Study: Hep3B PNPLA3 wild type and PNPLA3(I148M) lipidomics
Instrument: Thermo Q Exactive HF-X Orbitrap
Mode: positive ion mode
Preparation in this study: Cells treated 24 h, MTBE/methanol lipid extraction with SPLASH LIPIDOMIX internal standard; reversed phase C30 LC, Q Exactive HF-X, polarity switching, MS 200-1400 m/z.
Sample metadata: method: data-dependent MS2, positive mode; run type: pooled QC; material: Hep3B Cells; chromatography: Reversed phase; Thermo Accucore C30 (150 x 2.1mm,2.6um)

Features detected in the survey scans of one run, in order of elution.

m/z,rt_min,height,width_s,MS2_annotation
217.104,0.87,5.3e6,7,
273.167,0.94,3.4e6,5,C12H26NaO5+
299.110,0.95,3.7e6,5,
415.211,1.13,5.3e6,10,
460.269,1.17,9.0e6,9,
244.206,1.31,3.4e6,3,C17H26N+
496.339,2.59,1.2e7,8,LPC 16:0; C24H50NO7P [M+H]+
529.399,2.71,1.2e7,10,
522.355,2.74,3.2e6,10,LPC 18:1; C26H52NO7P [M+H]+
524.370,3.99,1.1e7,11,LPC 18:0; C26H54NO7P [M+H]+
413.265,5.79,4.4e6,10,
803.542,5.79,4.2e6,9,
436.341,5.80,1.3e7,12,C26H46NO4+
391.283,5.80,7.0e6,10,
838.558,8.96,5.1e6,9,
675.543,8.97,5.7e6,10,C37H75N2O6P [M+H]+
678.506,9.19,1.1e7,12,C36H72NO8P [M+H]+
701.559,9.22,1.3e7,10,SM 34:2;O2; C39H77N2O6P [M+H]+
804.553,9.43,4.0e6,17,PC 38:7; C46H78NO8P [M+H]+
762.506,9.44,3.8e6,7,PE 38:7; C43H72NO8P [M+H]+
704.522,9.47,1.9e7,20,C38H75NO8P+
754.537,9.50,6.0e6,12,
599.502,9.77,6.9e6,5,
876.558,9.77,5.3e6,5,
689.558,9.81,1.1e7,10,
738.505,9.81,7.0e6,7,
730.537,9.83,2.5e7,22,C40H77NO8P+
885.548,9.89,4.6e6,7,
625.518,9.90,1.4e7,7,
902.574,9.90,1.2e7,7,PI 38:5; C47H81O13P [M+NH4]+
784.511,9.97,3.5e6,8,
692.522,10.07,4.6e6,12,C37H75NO8P+
810.527,10.10,4.5e6,8,
780.553,10.14,1.1e8,10,C44H78NO8P [M+H]+
1024.676,10.18,3.7e6,6,
808.574,10.25,5.0e6,13,
806.568,10.28,3.4e7,12,C46H81NO8P+
597.487,10.28,3.3e6,7,C39H65O4+
738.506,10.29,2.7e7,7,
718.537,10.31,1.0e7,24,
768.553,10.31,3.1e6,12,
764.521,10.40,3.2e7,8,
623.502,10.41,3.7e6,8,C41H67O4+
685.623,10.44,4.9e6,15,
794.569,10.45,3.2e6,23,
730.681,10.48,4.6e6,15,
744.553,10.56,8.2e6,26,C41H78NO8P [M+H]+
339.289,10.57,1.2e7,11,
792.574,10.57,9.2e6,11,
775.547,10.57,4.0e6,11,
725.556,10.66,3.5e6,14,
703.574,10.71,2.2e8,10,
570.546,10.71,1.1e7,7,
759.587,10.71,5.2e6,6,
685.623,10.72,4.2e6,19,
756.553,10.73,1.3e7,56,PC 34:3; C42H78NO8P [M+H]+
770.568,10.73,5.5e6,8,C43H81NO8P+
806.569,10.74,1.6e8,7,C46H81NO8P+
1512.098,10.77,3.7e6,6,
828.550,10.78,7.7e6,6,
1413.071,10.81,3.5e6,10,
738.646,10.81,1.2e7,15,
728.519,10.83,1.8e7,7,
754.535,10.88,5.2e6,24,
1412.067,10.89,3.9e6,10,
832.584,10.92,4.6e7,12,C48H82NO8P [M+H]+
706.537,10.92,1.8e8,12,C38H77NO8P+
1438.082,10.92,6.9e6,7,
1470.051,10.92,6.1e6,4,
764.521,10.93,1.6e8,4,
703.574,10.93,1.9e7,5,
1528.036,10.93,6.7e6,4,
682.560,10.93,2.9e6,4,
623.502,10.94,1.8e7,4,
700.572,10.94,3.8e6,4,
794.570,10.94,3.0e6,8,
729.590,10.95,1.3e7,8,C41H82N2O6P+
1496.067,10.95,1.1e7,6,
1554.052,10.96,4.4e6,6,
1580.066,11.03,5.0e6,6,
732.553,11.03,6.1e8,20,
790.537,11.03,1.5e8,8,PE 40:7; C45H76NO8P [M+H]+
1464.098,11.03,1.9e7,15,
1522.083,11.03,1.7e7,7,
649.518,11.03,1.2e7,8,
651.533,11.06,3.8e6,6,
928.589,11.06,3.4e6,5,C49H87NO13P+
1572.099,11.08,3.9e6,6,
1548.098,11.08,3.1e6,6,
1490.114,11.09,9.6e6,18,
738.375,11.09,6.1e6,18,
726.799,11.09,5.9e6,19,
1516.122,11.10,8.3e6,11,
776.215,11.11,3.0e6,10,
1514.114,11.13,1.5e7,9,
1541.133,11.13,7.7e6,13,
1564.129,11.13,5.2e6,8,
782.568,11.13,3.3e8,10,
788.999,11.13,3.3e6,9,
1542.137,11.15,4.3e6,12,
1566.142,11.17,3.5e6,17,
690.506,11.19,2.0e7,8,
1540.130,11.20,7.4e6,13,
549.487,11.21,3.9e6,9,
808.584,11.25,1.5e8,12,
603.534,11.28,1.1e7,7,C39H71O4+
863.562,11.28,3.1e6,7,
836.542,11.28,3.0e7,8,PS 40:6; C46H78NO10P [M+H]+
880.589,11.28,7.7e6,7,PI 36:2; C45H83O13P [M+NH4]+
651.534,11.28,4.2e6,7,
1567.147,11.29,3.0e6,16,
1473.070,11.30,5.0e6,9,
575.503,11.31,4.8e6,7,
716.522,11.31,2.9e7,9,PE 34:2; C39H74NO8P [M+H]+
740.522,11.32,2.1e8,7,
599.503,11.32,2.9e7,6,
705.589,11.32,1.4e7,10,C39H82N2O6P+
1480.036,11.32,9.2e6,5,
761.578,11.32,9.0e6,19,
1472.066,11.32,4.9e6,9,
1474.077,11.32,3.7e6,10,
1548.099,11.32,3.1e6,9,
720.553,11.33,6.9e6,14,C39H79NO8P+
835.603,11.33,3.8e6,14,
1498.083,11.34,1.1e7,7,
1506.052,11.34,8.4e6,6,
834.599,11.35,7.8e6,14,PC 40:6; C48H84NO8P [M+H]+
1517.135,11.36,5.0e6,16,
758.569,11.37,3.6e8,27,C42H81NO8P+
762.527,11.37,1.2e7,12,PS 34:1; C40H76NO10P [M+H]+
1524.098,11.37,8.0e6,11,
1627.078,11.38,3.0e6,4,
1646.128,11.39,4.2e6,6,
764.704,11.39,3.1e6,18,
752.506,11.39,3.0e6,17,
627.534,11.42,7.3e7,6,
904.590,11.42,6.4e7,6,
887.563,11.42,2.4e7,6,
1645.124,11.42,3.5e6,7,
1653.094,11.42,1.5e7,6,
1532.067,11.43,1.1e7,7,
766.537,11.45,2.5e8,9,PE 38:5; C43H76NO8P [M+H]+
625.518,11.45,2.8e7,9,
1526.105,11.45,3.8e6,11,
577.518,11.45,1.8e7,9,C37H69O4+
1550.114,11.46,3.1e6,7,
787.593,11.48,3.3e6,14,
788.543,11.49,1.1e7,9,PS 36:2; C42H78NO10P [M+H]+
784.584,11.50,1.2e8,15,
792.552,11.50,1.8e7,8,C43H80NNaO8P+
716.522,11.56,3.0e7,10,PE 34:2; C39H74NO8P [M+H]+
663.453,11.56,5.1e6,12,
575.503,11.56,4.7e6,10,
717.588,11.56,3.8e6,13,C40H81N2O6P [M+H]+
708.511,11.59,4.2e6,8,
603.534,11.62,7.0e6,12,
812.543,11.65,2.9e7,7,
742.537,11.66,5.5e7,7,
601.518,11.66,8.0e6,7,
748.527,11.70,3.3e6,7,
838.558,11.72,7.7e6,8,
720.553,11.73,2.8e7,11,C39H79NO8P+
839.562,11.75,4.0e6,9,
753.613,11.78,1.4e8,11,
778.537,11.78,3.1e6,7,C44H77NO8P+
752.606,11.81,9.2e6,11,
835.603,11.82,3.1e6,17,
834.600,11.84,6.0e6,17,PC 40:6; C48H84NO8P [M+H]+
746.569,11.87,7.9e7,16,C41H80NO8P [M+H]+
808.584,11.88,2.1e7,15,
711.565,11.92,3.8e6,7,
742.537,11.98,1.2e7,9,
810.599,12.00,3.0e7,15,C46H84NO8P [M+H]+
772.584,12.01,3.2e7,14,C43H82NO8P [M+H]+
625.518,12.01,4.6e6,7,
704.522,12.01,4.3e6,8,
766.537,12.02,3.9e7,7,
629.550,12.02,4.9e6,6,
906.606,12.02,3.6e6,5,PI 38:3; C47H85O13P [M+NH4]+
796.584,12.06,4.8e6,13,C45H83NO8P+
792.552,12.07,4.8e6,11,
768.552,12.08,1.9e7,10,
730.538,12.09,6.0e6,9,
520.508,12.18,1.3e7,7,Cer 34:1;O2; C34H67NO3 [M+H-H2O]+
754.537,12.18,1.2e7,7,
538.519,12.18,6.0e6,7,Cer 34:1;O2; C34H67NO3 [M+H]+
814.559,12.29,5.4e6,10,
860.615,12.47,5.4e6,7,
756.551,12.48,4.2e6,5,
834.600,12.49,3.0e7,6,C48H84NO8P [M+H]+
731.606,12.49,2.8e7,7,C41H84N2O6P+
798.600,12.49,3.4e6,16,C45H85NO8P+
836.614,12.51,2.4e7,7,
1468.130,12.51,8.8e6,4,
742.537,12.51,5.0e6,6,
740.415,12.51,3.8e6,6,
728.791,12.51,3.8e6,7,
734.569,12.52,4.7e8,7,
1494.145,12.53,3.0e7,7,
629.550,12.55,3.0e6,6,
782.566,12.57,7.0e6,16,C42H82NNaO8P+
760.584,12.59,1.6e9,13,C42H82NO8P [M+H]+
1520.161,12.59,8.8e7,9,
818.569,12.59,8.6e6,7,
862.630,12.59,5.9e6,10,C50H88NO8P [M+H]+
768.553,12.59,5.4e6,15,C43H79NO8P+
764.596,12.61,6.4e6,12,
1552.130,12.64,1.6e7,6,
792.553,12.65,7.4e7,7,PE 40:6; C45H78NO8P [M+H]+
766.745,12.65,1.5e7,12,
754.498,12.65,1.4e7,12,
767.760,12.65,6.9e6,13,
755.489,12.65,6.9e6,12,
651.534,12.65,6.7e6,7,
1580.154,12.65,2.9e6,10,
758.568,12.67,3.1e6,3,
1578.146,12.68,5.9e6,8,
1546.177,12.69,4.4e7,11,
1549.187,12.69,7.4e6,11,
1548.184,12.72,2.2e7,11,
786.600,12.74,8.8e8,15,C44H85NO8P+
789.609,12.74,2.5e7,14,
780.199,12.76,8.3e6,9,
793.080,12.76,8.3e6,9,
794.095,12.76,4.2e6,13,
781.190,12.76,4.0e6,13,
788.606,12.77,1.2e8,15,
1572.193,12.77,2.5e7,9,
808.582,12.77,5.2e6,15,
757.621,12.78,4.1e6,10,SM 38:2;O2; C43H85N2O6P [M+H]+
1478.114,12.79,8.4e6,9,
820.585,12.79,4.8e6,7,
786.666,12.80,4.5e6,13,
1507.141,12.80,3.2e6,10,
718.537,12.82,1.1e8,8,PE 34:1; C39H76NO8P [M+H]+
577.518,12.82,1.9e7,9,
1504.130,12.82,1.8e7,11,
1436.068,12.82,3.7e6,5,
1463.086,12.85,7.5e6,8,
983.874,12.86,1.0e7,6,
1462.083,12.88,7.6e6,8,
1530.146,12.88,1.8e7,9,
836.615,12.89,1.3e7,21,
744.553,12.91,3.5e8,8,
603.534,12.91,5.8e7,8,
1488.099,12.92,2.9e7,6,
750.521,12.95,3.7e6,8,
738.656,12.95,3.6e6,8,
810.600,12.95,7.4e7,14,C46H84NO8P [M+H]+
794.568,12.98,2.9e7,7,
1512.099,12.98,1.5e7,6,
1554.146,13.01,8.4e6,12,
1562.114,13.01,3.8e6,10,
1528.131,13.02,5.6e6,9,
774.813,13.03,4.6e6,6,
762.368,13.03,4.3e6,7,
768.553,13.04,5.0e8,8,
627.534,13.04,6.0e7,8,
1536.099,13.04,5.2e7,6,
1529.134,13.05,5.5e6,9,
1558.101,13.06,5.3e6,7,
790.560,13.09,1.7e7,10,
813.618,13.09,8.7e6,17,
812.612,13.11,1.8e7,23,PC 38:3; C46H86NO8P [M+H]+
748.585,13.11,9.2e6,15,PC 33:0; C41H82NO8P [M+H]+
605.550,13.11,6.6e6,11,C39H74O5 [M+H-H2O]+
653.549,13.11,3.0e6,7,
744.553,13.28,2.7e7,7,
603.534,13.29,4.1e6,7,C39H71O4+
748.585,13.57,4.8e6,16,PC 33:0; C41H82NO8P [M+H]+
584.524,13.57,3.2e6,9,DG 32:1; C35H66O5 [M+NH4]+
660.556,13.64,3.5e6,7,
794.569,13.66,3.5e6,7,C45H81NO8P+
610.540,13.67,4.0e6,14,
774.600,13.68,1.9e7,17,
770.569,13.68,1.7e7,7,
800.616,13.68,7.2e6,15,C45H86NO8P [M+H]+
732.553,13.68,5.6e6,9,C40H79NO8P+
838.631,13.70,3.2e6,16,
615.496,13.80,3.0e6,14,
796.585,14.14,4.4e6,7,
770.569,14.20,7.0e6,7,
785.652,14.30,3.9e6,13,C45H90N2O6P+
810.598,14.33,3.0e6,24,C44H86NNaO8P+
759.637,14.35,7.2e6,18,C43H88N2O6P+
822.599,14.35,4.4e6,7,
762.600,14.40,3.2e7,13,C42H85NO8P+
816.637,14.42,1.0e7,13,
631.565,14.42,3.5e6,7,
772.584,14.43,2.7e7,8,
814.631,14.44,7.0e7,12,C46H88NO8P [M+H]+
811.668,14.44,2.1e7,10,
788.616,14.48,1.2e8,18,C44H86NO8P [M+H]+
746.569,14.49,7.3e7,7,
605.550,14.49,1.2e7,7,
1492.130,14.49,3.3e6,5,
822.600,14.52,5.1e6,8,
832.240,14.60,4.2e6,9,
833.240,14.64,3.4e6,9,
785.653,14.69,4.8e6,14,C45H90N2O6P+
586.540,15.18,9.1e6,5,
551.503,15.18,6.5e6,5,
313.273,15.19,2.3e7,6,
799.668,15.19,5.9e6,10,C46H92N2O6P+
617.511,15.19,5.5e6,7,
641.588,15.19,3.2e6,9,
1108.771,15.20,5.7e6,5,
1207.077,15.20,3.0e6,5,
612.556,15.20,5.0e7,5,DG 34:1; C37H70O5 [M+NH4]+
577.519,15.20,2.7e7,5,
339.289,15.23,7.0e7,6,
643.526,15.23,7.1e6,7,
1233.093,15.23,4.8e6,4,
760.584,15.23,3.1e6,10,PC 34:1; C42H82NO8P [M+H]+
603.534,15.24,4.5e7,5,C39H72O5 [M+H-H2O]+
638.571,15.25,1.2e8,5,DG 36:2; C39H72O5 [M+NH4]+
621.544,15.25,5.5e6,5,
1259.108,15.25,5.0e6,4,C78H148NO10+
666.602,15.27,1.3e7,7,
662.571,15.28,9.6e6,5,
906.259,15.61,3.3e6,7,
628.602,15.70,5.7e6,5,
646.613,15.71,3.8e6,5,
814.687,15.75,2.1e7,12,
813.684,15.77,3.8e7,13,C47H94N2O6P+
787.668,16.02,1.0e7,16,
694.634,16.50,3.4e6,5,
671.558,16.50,3.0e6,5,
666.602,16.51,7.7e6,5,
640.587,16.57,3.2e6,5,DG 36:1; C39H74O5 [M+NH4]+
630.618,16.72,1.3e7,5,Cer 42:2;O2; C42H81NO3 [M+H-H2O]+
648.628,16.72,8.5e6,5,Cer 42:2;O2; C42H81NO3 [M+H]+
670.610,16.72,3.4e6,6,
801.684,16.77,3.3e6,15,
604.602,16.89,3.6e6,5,Cer 40:1;O2; C40H79NO3 [M+H-H2O]+
630.618,17.13,5.8e6,4,
648.628,17.13,3.9e6,4,
815.699,17.33,1.5e7,14,C47H96N2O6P+
967.879,17.35,3.2e6,6,
634.648,17.90,3.9e6,4,
632.633,17.91,1.2e7,4,Cer 42:1;O2; C42H83NO3 [M+H-H2O]+
650.644,17.91,7.3e6,4,Cer 42:1;O2; C42H83NO3 [M+H]+
882.732,18.52,4.6e6,4,
866.722,18.78,3.4e6,7,C55H92O6 [M+NH4]+
1443.004,18.81,4.5e6,9,
892.738,18.86,4.1e6,10,C57H94O6 [M+NH4]+
816.706,19.00,3.2e6,6,
842.722,19.01,4.1e6,8,C53H96NO6+
521.456,19.08,3.2e6,7,
820.735,19.09,8.2e6,16,
792.706,19.10,2.6e7,16,
766.691,19.10,2.5e7,7,TG 44:1; C47H88O6 [M+NH4]+
740.675,19.10,8.2e6,4,
944.769,19.10,3.7e6,7,
994.784,19.11,3.9e6,4,C65H104NO6+
968.769,19.13,4.5e6,4,
918.753,19.13,3.2e6,6,
1419.004,19.14,3.0e6,11,
1427.993,19.20,3.9e6,10,
868.738,19.21,1.7e7,7,
1445.019,19.21,8.5e6,10,
842.722,19.22,7.3e6,4,C53H92O6 [M+NH4]+
894.753,19.22,2.1e7,7,
818.722,19.27,2.8e7,11,
1471.035,19.27,1.0e7,7,
846.750,19.27,6.3e6,21,
1454.009,19.27,4.3e6,8,
880.716,19.29,2.2e7,5,
863.690,19.29,1.2e7,5,
908.747,19.29,7.7e6,5,
970.784,19.31,1.2e7,6,
944.769,19.33,9.1e6,4,
996.800,19.34,3.9e6,7,
844.737,19.40,2.2e7,12,TG 50:4; C53H94O6 [M+NH4]+
894.753,19.41,6.6e7,6,
780.706,19.41,1.1e7,5,TG 45:1; C48H90O6 [M+NH4]+
807.725,19.41,6.4e6,8,
868.738,19.42,3.2e7,4,C55H94O6 [M+NH4]+
806.722,19.44,1.1e7,8,TG 47:2; C50H92O6 [M+NH4]+
920.769,19.45,1.3e8,4,
948.797,19.45,1.2e7,8,
832.738,19.45,9.2e6,13,TG 49:3; C52H94O6 [M+NH4]+
575.502,19.45,5.1e6,5,
549.487,19.45,3.6e6,7,
946.784,19.49,2.1e7,5,
972.800,19.61,7.7e6,16,C63H106NO6+
844.737,19.63,3.4e7,5,TG 50:4; C53H94O6 [M+NH4]+
925.800,19.63,7.6e6,7,
896.769,19.64,1.2e8,6,
870.753,19.64,8.4e7,7,
1447.035,19.64,5.5e6,10,
1456.024,19.64,3.6e6,8,
1473.050,19.65,7.2e6,9,
858.753,19.67,5.4e6,20,TG 51:4; C54H96O6 [M+NH4]+
825.693,19.67,4.0e6,11,C51H94O6 [M+Na]+
850.777,19.68,6.7e6,10,
522.459,19.69,1.5e7,6,
934.784,19.69,8.6e6,6,C60H100O6 [M+NH4]+
799.677,19.69,3.1e6,6,
820.738,19.70,4.7e8,8,TG 48:2; C51H94O6 [M+NH4]+
